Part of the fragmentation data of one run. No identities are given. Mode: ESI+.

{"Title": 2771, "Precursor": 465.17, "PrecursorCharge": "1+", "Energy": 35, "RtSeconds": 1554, "peaks": [[185.13,2],[303.17,100]]}

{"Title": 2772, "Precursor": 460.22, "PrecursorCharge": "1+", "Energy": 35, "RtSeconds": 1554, "peaks": [[165.13,82],[245.17,5],[262.40,11],[263.09,95],[280.08,9],[280.79,78],[374.23,7],[415.17,44],[416.21,100],[442.33,15]]}

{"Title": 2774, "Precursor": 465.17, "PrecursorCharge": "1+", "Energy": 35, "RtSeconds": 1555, "peaks": [[185.12,2],[303.22,100]]}

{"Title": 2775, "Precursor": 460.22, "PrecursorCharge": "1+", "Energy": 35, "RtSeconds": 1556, "peaks": [[165.15,62],[262.96,83],[280.02,11],[280.85,56],[289.05,6],[298.33,9],[374.29,8],[415.19,53],[416.22,100],[442.31,10]]}

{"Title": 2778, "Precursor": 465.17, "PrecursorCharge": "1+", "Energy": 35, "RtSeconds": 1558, "peaks": [[185.08,1],[303.12,100]]}

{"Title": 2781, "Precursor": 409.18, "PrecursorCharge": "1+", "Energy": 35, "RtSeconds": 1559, "peaks": [[185.05,19],[201.05,9],[203.09,60],[207.04,2],[229.21,100],[231.24,21],[247.15,19],[289.11,3],[318.47,2],[391.16,1]]}

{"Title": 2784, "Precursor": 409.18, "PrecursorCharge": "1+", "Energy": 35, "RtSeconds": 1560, "peaks": [[185.05,22],[201.10,13],[203.13,72],[229.20,100],[231.15,27],[247.18,21],[289.07,5],[318.49,3],[349.18,3],[391.21,6]]}

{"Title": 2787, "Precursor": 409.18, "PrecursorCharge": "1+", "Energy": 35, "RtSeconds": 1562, "peaks": [[185.05,18],[189.15,1],[201.04,7],[203.11,52],[229.08,100],[231.16,18],[247.14,16],[289.14,2],[319.18,4],[391.20,5]]}

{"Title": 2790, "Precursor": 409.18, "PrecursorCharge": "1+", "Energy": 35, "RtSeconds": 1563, "peaks": [[185.04,17],[201.09,11],[203.12,58],[229.14,100],[231.26,24],[247.18,17],[289.24,4],[318.84,2],[327.68,2],[391.19,5]]}

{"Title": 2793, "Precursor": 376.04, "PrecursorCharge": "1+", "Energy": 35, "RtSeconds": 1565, "peaks": [[307.95,100]]}

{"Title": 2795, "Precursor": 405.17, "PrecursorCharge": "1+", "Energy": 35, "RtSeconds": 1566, "peaks": [[207.21,16],[273.18,98],[275.20,49],[301.13,34],[301.74,28],[314.53,100],[315.25,25],[323.86,39],[339.01,39],[339.75,14]]}

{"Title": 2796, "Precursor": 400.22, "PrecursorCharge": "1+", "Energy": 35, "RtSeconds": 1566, "peaks": [[220.40,31],[237.16,15],[238.16,20],[250.90,42],[258.59,22],[294.29,15],[294.94,100],[333.87,20],[343.05,13],[382.56,64]]}

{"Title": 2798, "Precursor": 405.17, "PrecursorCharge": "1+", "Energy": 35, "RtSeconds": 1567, "peaks": [[273.24,86],[275.20,38],[301.15,17],[301.75,30],[314.73,100],[323.73,19],[324.44,31],[339.16,66],[360.54,15],[361.44,13]]}

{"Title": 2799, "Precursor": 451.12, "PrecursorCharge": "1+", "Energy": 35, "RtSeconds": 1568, "peaks": [[271.08,37],[285.19,9],[288.43,12],[289.18,48],[331.06,22],[349.25,9],[403.19,38],[415.20,15],[423.06,13],[433.16,100]]}

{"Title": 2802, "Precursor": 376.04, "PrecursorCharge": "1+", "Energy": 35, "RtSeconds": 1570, "peaks": [[307.99,100]]}

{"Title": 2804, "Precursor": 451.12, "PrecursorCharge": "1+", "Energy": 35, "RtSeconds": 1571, "peaks": [[271.12,21],[289.04,86],[313.11,11],[331.08,17],[375.17,12],[403.21,36],[407.32,12],[415.15,12],[423.14,8],[433.15,100]]}

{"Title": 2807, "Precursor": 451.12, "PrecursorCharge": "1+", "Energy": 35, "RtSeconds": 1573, "peaks": [[270.96,18],[287.45,5],[289.13,55],[313.14,8],[331.01,17],[349.25,6],[403.18,23],[405.29,12],[407.30,18],[433.09,100]]}

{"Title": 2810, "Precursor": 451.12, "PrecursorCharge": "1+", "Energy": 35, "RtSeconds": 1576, "peaks": [[271.19,17],[288.99,54],[313.10,6],[319.30,11],[331.09,20],[349.17,15],[391.27,9],[403.17,15],[407.29,22],[433.16,100]]}

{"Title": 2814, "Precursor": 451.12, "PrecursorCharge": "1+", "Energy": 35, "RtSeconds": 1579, "peaks": [[271.12,14],[289.05,37],[312.97,10],[331.04,19],[375.13,9],[403.08,8],[405.27,12],[407.22,33],[409.25,10],[433.16,100]]}

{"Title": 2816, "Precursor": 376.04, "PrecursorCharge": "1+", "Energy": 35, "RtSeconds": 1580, "peaks": [[307.97,100]]}

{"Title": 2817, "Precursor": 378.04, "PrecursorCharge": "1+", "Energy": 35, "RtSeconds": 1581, "peaks": [[309.99,100]]}

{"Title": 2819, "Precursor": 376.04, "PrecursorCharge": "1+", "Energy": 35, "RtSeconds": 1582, "peaks": [[307.98,100]]}

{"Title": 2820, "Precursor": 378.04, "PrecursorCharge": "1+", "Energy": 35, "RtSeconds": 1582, "peaks": [[309.96,100]]}

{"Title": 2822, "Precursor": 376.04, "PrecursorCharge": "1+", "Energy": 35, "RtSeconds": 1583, "peaks": [[307.96,100]]}

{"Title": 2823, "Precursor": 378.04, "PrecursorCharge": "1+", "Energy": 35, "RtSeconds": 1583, "peaks": [[310.01,100]]}

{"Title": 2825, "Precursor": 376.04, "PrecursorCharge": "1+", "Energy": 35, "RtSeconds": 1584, "peaks": [[307.95,100]]}

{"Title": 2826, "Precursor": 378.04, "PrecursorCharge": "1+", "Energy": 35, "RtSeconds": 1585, "peaks": [[309.98,100]]}

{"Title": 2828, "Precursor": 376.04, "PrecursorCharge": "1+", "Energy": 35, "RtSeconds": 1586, "peaks": [[307.96,100]]}

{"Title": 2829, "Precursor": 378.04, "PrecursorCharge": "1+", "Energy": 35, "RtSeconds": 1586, "peaks": [[309.98,100]]}

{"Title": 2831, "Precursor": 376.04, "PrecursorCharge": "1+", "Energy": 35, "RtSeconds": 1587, "peaks": [[307.94,100]]}

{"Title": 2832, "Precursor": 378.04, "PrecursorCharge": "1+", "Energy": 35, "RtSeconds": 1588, "peaks": [[310.00,100]]}

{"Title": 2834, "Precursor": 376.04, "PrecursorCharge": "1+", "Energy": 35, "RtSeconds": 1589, "peaks": [[307.96,100]]}

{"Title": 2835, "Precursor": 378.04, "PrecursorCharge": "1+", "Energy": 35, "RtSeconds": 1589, "peaks": [[309.97,100]]}

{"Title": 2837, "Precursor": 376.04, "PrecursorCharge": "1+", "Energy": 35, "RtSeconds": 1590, "peaks": [[307.96,100]]}

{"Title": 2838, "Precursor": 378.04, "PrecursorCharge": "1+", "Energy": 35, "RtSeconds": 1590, "peaks": [[309.99,100]]}

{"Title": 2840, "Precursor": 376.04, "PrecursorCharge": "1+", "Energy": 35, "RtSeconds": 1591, "peaks": [[307.98,100]]}

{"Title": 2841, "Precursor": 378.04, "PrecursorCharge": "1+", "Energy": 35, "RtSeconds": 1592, "peaks": [[309.97,100]]}

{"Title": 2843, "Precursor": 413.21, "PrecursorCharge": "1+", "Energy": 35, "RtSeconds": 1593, "peaks": [[185.05,2],[203.04,19],[251.21,8],[293.24,2],[313.14,3],[329.25,14],[355.25,4],[357.18,100],[377.18,2],[395.26,17]]}

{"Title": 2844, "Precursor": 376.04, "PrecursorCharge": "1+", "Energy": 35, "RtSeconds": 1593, "peaks": [[307.99,100]]}

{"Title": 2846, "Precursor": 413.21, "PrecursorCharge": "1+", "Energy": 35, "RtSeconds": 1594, "peaks": [[185.08,3],[203.08,18],[251.16,9],[293.25,4],[313.17,4],[329.21,11],[355.28,5],[357.24,100],[377.23,2],[395.23,15]]}

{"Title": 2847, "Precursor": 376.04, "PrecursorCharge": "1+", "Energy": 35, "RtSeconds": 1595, "peaks": [[307.96,100]]}

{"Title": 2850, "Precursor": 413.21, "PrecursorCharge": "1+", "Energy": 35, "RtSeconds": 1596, "peaks": [[185.07,3],[203.08,18],[251.15,8],[293.29,4],[313.12,3],[329.26,12],[355.25,4],[357.21,100],[369.26,3],[395.22,19]]}

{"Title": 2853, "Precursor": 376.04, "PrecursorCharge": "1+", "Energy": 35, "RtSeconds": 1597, "peaks": [[307.95,100]]}

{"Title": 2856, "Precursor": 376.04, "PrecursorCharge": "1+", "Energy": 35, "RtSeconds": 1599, "peaks": [[307.98,100]]}

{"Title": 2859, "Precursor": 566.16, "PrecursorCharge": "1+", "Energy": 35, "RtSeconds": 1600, "peaks": [[410.22,3],[427.22,9],[428.21,32],[446.15,2],[476.13,5],[482.27,5],[500.15,7],[512.06,32],[530.11,65],[548.07,100]]}

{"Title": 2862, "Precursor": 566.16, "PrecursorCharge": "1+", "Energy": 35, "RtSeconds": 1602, "peaks": [[410.23,3],[427.23,8],[428.13,32],[446.17,2],[476.15,4],[482.15,4],[500.17,7],[512.18,32],[530.10,67],[548.08,100]]}

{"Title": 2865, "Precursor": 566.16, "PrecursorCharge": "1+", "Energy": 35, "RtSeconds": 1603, "peaks": [[410.19,3],[427.10,8],[428.09,33],[458.26,1],[476.13,3],[482.28,5],[500.22,7],[512.11,30],[530.12,67],[548.08,100]]}

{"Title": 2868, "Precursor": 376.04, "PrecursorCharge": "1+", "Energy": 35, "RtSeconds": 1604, "peaks": [[307.96,100]]}

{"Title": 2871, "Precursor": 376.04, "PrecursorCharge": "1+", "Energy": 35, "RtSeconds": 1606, "peaks": [[307.98,100]]}

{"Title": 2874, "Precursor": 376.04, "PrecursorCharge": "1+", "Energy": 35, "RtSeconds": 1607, "peaks": [[308.00,100]]}

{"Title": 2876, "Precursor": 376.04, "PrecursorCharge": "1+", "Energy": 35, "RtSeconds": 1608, "peaks": [[307.96,100]]}

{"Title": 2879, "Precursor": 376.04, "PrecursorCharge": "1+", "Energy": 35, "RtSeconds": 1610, "peaks": [[308.00,100]]}

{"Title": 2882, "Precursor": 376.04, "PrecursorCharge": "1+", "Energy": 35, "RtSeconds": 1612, "peaks": [[307.99,100]]}

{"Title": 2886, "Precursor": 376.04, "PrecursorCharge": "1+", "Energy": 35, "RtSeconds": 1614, "peaks": [[307.98,100]]}

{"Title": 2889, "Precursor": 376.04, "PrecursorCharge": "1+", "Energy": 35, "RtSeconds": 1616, "peaks": [[307.95,100]]}

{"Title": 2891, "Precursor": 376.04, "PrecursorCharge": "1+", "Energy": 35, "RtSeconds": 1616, "peaks": [[307.98,100]]}

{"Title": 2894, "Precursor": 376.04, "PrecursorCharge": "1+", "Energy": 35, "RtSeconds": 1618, "peaks": [[307.94,100]]}

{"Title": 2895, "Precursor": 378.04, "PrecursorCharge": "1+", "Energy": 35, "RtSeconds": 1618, "peaks": [[309.94,100]]}

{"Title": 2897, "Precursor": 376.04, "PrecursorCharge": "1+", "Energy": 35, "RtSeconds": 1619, "peaks": [[307.96,100]]}

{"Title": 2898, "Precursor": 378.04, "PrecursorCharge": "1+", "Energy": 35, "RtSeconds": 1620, "peaks": [[309.96,100]]}

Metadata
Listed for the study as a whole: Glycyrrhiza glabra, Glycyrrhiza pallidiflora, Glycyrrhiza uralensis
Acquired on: LTQ-FT (Thermo Fisher Scientific)
This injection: organism: Glycyrrhiza pallidiflora; isolate: KDRI2022_SE34_GP0001; tissue: leaf
Study: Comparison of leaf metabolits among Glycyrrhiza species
